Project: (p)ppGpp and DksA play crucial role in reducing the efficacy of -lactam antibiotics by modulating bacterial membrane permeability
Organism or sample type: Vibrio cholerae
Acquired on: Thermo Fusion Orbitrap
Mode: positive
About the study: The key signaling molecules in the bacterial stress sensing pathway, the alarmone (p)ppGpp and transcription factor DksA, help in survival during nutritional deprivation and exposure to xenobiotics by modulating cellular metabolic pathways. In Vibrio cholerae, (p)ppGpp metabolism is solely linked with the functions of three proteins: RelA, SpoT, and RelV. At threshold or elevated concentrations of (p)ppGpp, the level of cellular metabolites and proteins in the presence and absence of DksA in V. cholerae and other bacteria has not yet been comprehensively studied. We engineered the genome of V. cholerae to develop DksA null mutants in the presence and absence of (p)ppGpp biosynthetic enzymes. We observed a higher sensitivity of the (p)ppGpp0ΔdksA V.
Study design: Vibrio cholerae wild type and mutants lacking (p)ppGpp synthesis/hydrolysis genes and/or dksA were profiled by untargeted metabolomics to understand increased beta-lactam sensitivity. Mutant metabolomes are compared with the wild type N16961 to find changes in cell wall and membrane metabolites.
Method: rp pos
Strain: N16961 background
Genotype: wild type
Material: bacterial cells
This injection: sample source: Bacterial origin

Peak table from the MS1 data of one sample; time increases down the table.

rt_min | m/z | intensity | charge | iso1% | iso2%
10.43 | 390.285 | 1.6e4 | - | - | -
10.43 | 748.541 | 1.5e4 | - | - | -
10.43 | 175.148 | 1.4e4 | - | - | -
10.43 | 225.196 | 1.3e4 | - | - | -
10.46 | 469.329 | 4.9e4 | 1 | 27 | -
10.46 | 277.217 | 3.9e4 | - | - | -
10.46 | 282.279 | 2.5e4 | - | - | -
10.46 | 671.533 | 2.2e4 | - | - | -
10.46 | 410.050 | 2.0e4 | 3 | 87 | -
10.46 | 751.518 | 1.5e4 | - | - | -
10.46 | 209.190 | 1.4e4 | - | - | -
10.49 | 233.190 | 2.3e4 | - | - | -
10.49 | 247.227 | 2.2e4 | - | - | -
10.49 | 422.303 | 1.9e4 | - | - | -
10.49 | 415.106 | 1.8e4 | - | - | -
10.49 | 611.535 | 1.5e4 | - | - | -
10.49 | 698.474 | 1.3e4 | - | - | -
10.52 | 513.643 | 4.8e4 | 2 | 48 | -
10.52 | 429.405 | 4.0e4 | - | - | -
10.52 | 237.627 | 3.4e4 | - | - | -
10.52 | 471.416 | 2.2e4 | - | - | -
10.52 | 305.211 | 1.8e4 | - | - | -
10.52 | 517.421 | 1.3e4 | - | - | -
10.52 | 136.954 | 1.0e4 | - | - | -
10.55 | 284.331 | 3.4e4 | - | - | -
10.55 | 457.436 | 3.0e4 | - | - | -
10.55 | 527.236 | 1.9e4 | - | - | -
10.55 | 167.143 | 1.1e4 | - | - | -
10.55 | 559.810 | 1.1e4 | - | - | -
10.55 | 183.138 | 9.0e3 | - | - | -
10.58 | 416.374 | 4.7e4 | - | - | -
10.58 | 330.210 | 4.0e4 | - | - | -
10.58 | 341.200 | 3.6e4 | - | - | -
10.58 | 553.390 | 3.5e4 | 1 | 35 | -
10.58 | 447.251 | 3.4e4 | - | - | -
10.58 | 365.265 | 3.4e4 | - | - | -
10.58 | 669.323 | 2.8e4 | - | - | -
10.58 | 257.190 | 2.7e4 | - | - | -
10.58 | 421.200 | 2.6e4 | - | - | -
10.58 | 429.162 | 2.1e4 | - | - | -
10.58 | 431.231 | 2.0e4 | - | - | -
10.58 | 399.205 | 2.0e4 | - | - | -
10.58 | 417.216 | 1.8e4 | - | - | -
10.58 | 433.156 | 1.4e4 | - | - | -
10.58 | 141.127 | 1.3e4 | - | - | -
10.61 | 531.408 | 4.8e4 | 1 | 47 | -
10.61 | 319.224 | 3.6e4 | - | - | -
10.61 | 414.431 | 3.4e4 | - | - | -
10.61 | 369.231 | 3.0e4 | - | - | -
10.61 | 383.157 | 2.1e4 | - | - | -
10.61 | 491.843 | 1.8e4 | - | - | -
10.61 | 269.190 | 1.2e4 | - | - | -
10.61 | 644.510 | 1.1e4 | - | - | -
10.61 | 175.133 | 1.1e4 | - | - | -
10.64 | 505.858 | 2.9e4 | 2 | 42 | -
10.64 | 245.190 | 2.0e4 | - | - | -
10.64 | 353.266 | 1.7e4 | - | - | -
10.64 | 514.443 | 1.3e4 | - | - | -
10.67 | 589.358 | 3.4e4 | 2 | 66 | -
10.67 | 253.217 | 2.9e4 | - | - | -
10.67 | 581.368 | 1.9e4 | - | - | -
10.67 | 341.266 | 1.4e4 | - | - | -
10.67 | 455.417 | 1.0e4 | - | - | -
10.70 | 272.258 | 3.7e4 | - | - | -
10.70 | 640.536 | 1.5e4 | - | - | -
10.70 | 408.309 | 1.2e4 | - | - | -
10.73 | 715.451 | 4.6e4 | 2 | 72 | -
10.73 | 698.499 | 4.4e4 | 1 | 53 | -
10.73 | 363.311 | 2.8e4 | - | - | -
10.73 | 380.337 | 2.8e4 | - | - | -
10.73 | 693.315 | 2.0e4 | - | - | -
10.73 | 683.717 | 2.0e4 | - | - | -
10.73 | 756.466 | 2.0e4 | 1 | 49 | -
10.73 | 357.235 | 1.8e4 | - | - | -
10.73 | 410.050 | 1.7e4 | - | - | -
10.73 | 750.201 | 1.3e4 | - | - | -
10.76 | 699.476 | 3.7e4 | 2 | 106 | -
10.76 | 788.415 | 2.9e4 | 1 | 43 | -
10.76 | 401.341 | 2.8e4 | - | - | -
10.76 | 356.732 | 2.2e4 | - | - | -
10.76 | 772.444 | 2.0e4 | - | - | -
10.76 | 471.827 | 1.8e4 | 2 | 66 | -
10.76 | 778.387 | 1.7e4 | - | - | -
10.76 | 703.454 | 1.7e4 | - | - | -
10.76 | 688.268 | 1.4e4 | - | - | -
10.76 | 766.193 | 1.3e4 | - | - | -
10.76 | 726.448 | 1.3e4 | - | - | -
10.76 | 371.211 | 1.1e4 | - | - | -
10.79 | 275.201 | 4.4e4 | - | - | -
10.79 | 318.264 | 1.9e4 | - | - | -
10.79 | 735.524 | 1.5e4 | - | - | -
10.79 | 523.361 | 1.5e4 | - | - | -
10.79 | 764.542 | 1.2e4 | - | - | -
10.79 | 381.297 | 9.9e3 | - | - | -
10.82 | 339.158 | 4.6e4 | - | - | -
10.82 | 265.253 | 2.5e4 | - | - | -
10.82 | 237.221 | 1.7e4 | - | - | -
10.82 | 301.217 | 1.5e4 | - | - | -
10.82 | 388.355 | 1.4e4 | - | - | -
10.82 | 129.091 | 1.1e4 | - | - | -
10.82 | 233.077 | 9.5e3 | - | - | -
10.85 | 608.429 | 4.9e4 | 1 | 35 | -
10.85 | 619.310 | 2.3e4 | - | - | -
10.85 | 318.300 | 1.6e4 | - | - | -
10.85 | 542.426 | 1.4e4 | - | - | -
10.85 | 267.232 | 9.4e3 | - | - | -
10.88 | 438.787 | 4.4e4 | - | - | -
10.88 | 460.800 | 4.3e4 | 2 | 48 | -
10.88 | 379.354 | 4.1e4 | - | - | -
10.88 | 414.321 | 3.7e4 | - | - | -
10.88 | 328.285 | 2.7e4 | - | - | -
10.88 | 316.285 | 2.6e4 | - | - | -
10.88 | 425.362 | 1.6e4 | - | - | -
10.91 | 727.461 | 4.0e4 | - | - | -
10.91 | 810.558 | 2.8e4 | - | - | -
10.91 | 771.487 | 2.8e4 | - | - | -
10.91 | 482.812 | 2.7e4 | - | - | -
10.91 | 573.400 | 2.6e4 | - | - | -
10.91 | 416.773 | 2.6e4 | - | - | -
10.91 | 431.231 | 2.5e4 | - | - | -
10.91 | 445.247 | 2.4e4 | - | - | -
10.91 | 441.321 | 2.3e4 | - | - | -
10.91 | 337.235 | 1.6e4 | - | - | -
10.91 | 399.272 | 1.5e4 | - | - | -
10.91 | 383.316 | 1.4e4 | - | - | -
10.91 | 708.517 | 1.3e4 | - | - | -
10.94 | 697.354 | 4.4e4 | - | - | -
10.94 | 415.183 | 3.9e4 | - | - | -
10.94 | 514.651 | 3.3e4 | - | - | -
10.94 | 443.177 | 3.3e4 | - | - | -
10.94 | 732.518 | 3.2e4 | 1 | 45 | -
10.94 | 719.336 | 2.8e4 | - | - | -
10.94 | 435.216 | 2.7e4 | - | - | -
10.94 | 429.122 | 2.7e4 | - | - | -
10.94 | 413.221 | 2.6e4 | - | - | -
10.94 | 482.369 | 1.9e4 | - | - | -
10.94 | 383.352 | 1.6e4 | - | - | -
10.94 | 610.541 | 1.4e4 | - | - | -
10.94 | 267.268 | 1.4e4 | - | - | -
10.94 | 387.137 | 1.2e4 | - | - | -
10.94 | 483.368 | 1.1e4 | - | - | -
10.94 | 603.535 | 1.1e4 | - | - | -
10.94 | 215.164 | 1.0e4 | - | - | -
10.97 | 372.293 | 4.6e4 | 1 | 28 | -
10.97 | 397.172 | 4.5e4 | - | - | -
10.97 | 757.432 | 2.1e4 | - | - | -
10.97 | 638.572 | 2.1e4 | - | - | -
10.97 | 331.227 | 1.5e4 | - | - | -
10.97 | 367.336 | 1.4e4 | - | - | -
10.97 | 537.535 | 1.1e4 | - | - | -
11.00 | 380.337 | 4.4e4 | - | - | -
11.00 | 168.978 | 4.0e4 | - | - | -
11.00 | 231.174 | 2.7e4 | - | - | -
11.00 | 300.290 | 2.7e4 | - | - | -
11.00 | 527.659 | 1.8e4 | - | - | -
11.00 | 821.528 | 1.6e4 | - | - | -
11.00 | 686.439 | 1.2e4 | - | - | -
11.00 | 98.984 | 1.2e4 | - | - | -
11.00 | 209.154 | 9.6e3 | - | - | -
11.03 | 539.415 | 4.5e4 | - | - | -
11.03 | 649.450 | 4.5e4 | - | - | -
11.03 | 583.442 | 3.0e4 | - | - | -
11.03 | 732.546 | 2.9e4 | - | - | -
11.03 | 693.476 | 2.7e4 | - | - | -
11.03 | 751.853 | 2.0e4 | - | - | -
11.03 | 369.352 | 1.5e4 | - | - | -
11.03 | 263.237 | 1.2e4 | - | - | -
11.03 | 824.522 | 1.1e4 | - | - | -
11.05 | 637.551 | 1.6e4 | - | - | -
11.05 | 766.193 | 1.4e4 | - | - | -
11.05 | 615.496 | 1.2e4 | - | - | -
11.05 | 738.160 | 1.2e4 | - | - | -
11.05 | 949.323 | 1.1e4 | - | - | -
11.08 | 271.206 | 1.7e4 | - | - | -
11.08 | 610.184 | 1.5e4 | - | - | -
11.08 | 311.258 | 1.3e4 | - | - | -
11.11 | 352.321 | 3.6e4 | - | - | -
11.11 | 321.315 | 2.9e4 | - | - | -
11.11 | 641.546 | 2.9e4 | - | - | -
11.11 | 429.373 | 2.1e4 | - | - | -
11.11 | 720.181 | 1.2e4 | - | - | -
11.14 | 707.465 | 2.6e4 | 2 | 79 | -
11.14 | 351.251 | 2.1e4 | - | - | -
11.14 | 714.545 | 1.9e4 | - | - | -
11.14 | 921.624 | 1.6e4 | - | - | -
11.14 | 699.565 | 1.4e4 | - | - | -
11.14 | 936.300 | 1.3e4 | - | - | -
11.14 | 535.472 | 1.3e4 | - | - | -
11.14 | 708.517 | 1.3e4 | - | - | -
11.17 | 407.338 | 4.9e4 | - | - | -
11.17 | 349.707 | 3.7e4 | 2 | 39 | -
11.17 | 734.533 | 3.2e4 | - | - | -
11.17 | 714.507 | 2.0e4 | - | - | -
11.17 | 668.655 | 1.8e4 | - | - | -
11.17 | 749.532 | 1.6e4 | - | - | -
11.17 | 950.643 | 1.6e4 | - | - | -
11.20 | 313.177 | 4.6e4 | - | - | -
11.20 | 534.228 | 4.0e4 | - | - | -
11.20 | 273.221 | 2.1e4 | - | - | -
11.20 | 721.833 | 1.8e4 | - | - | -
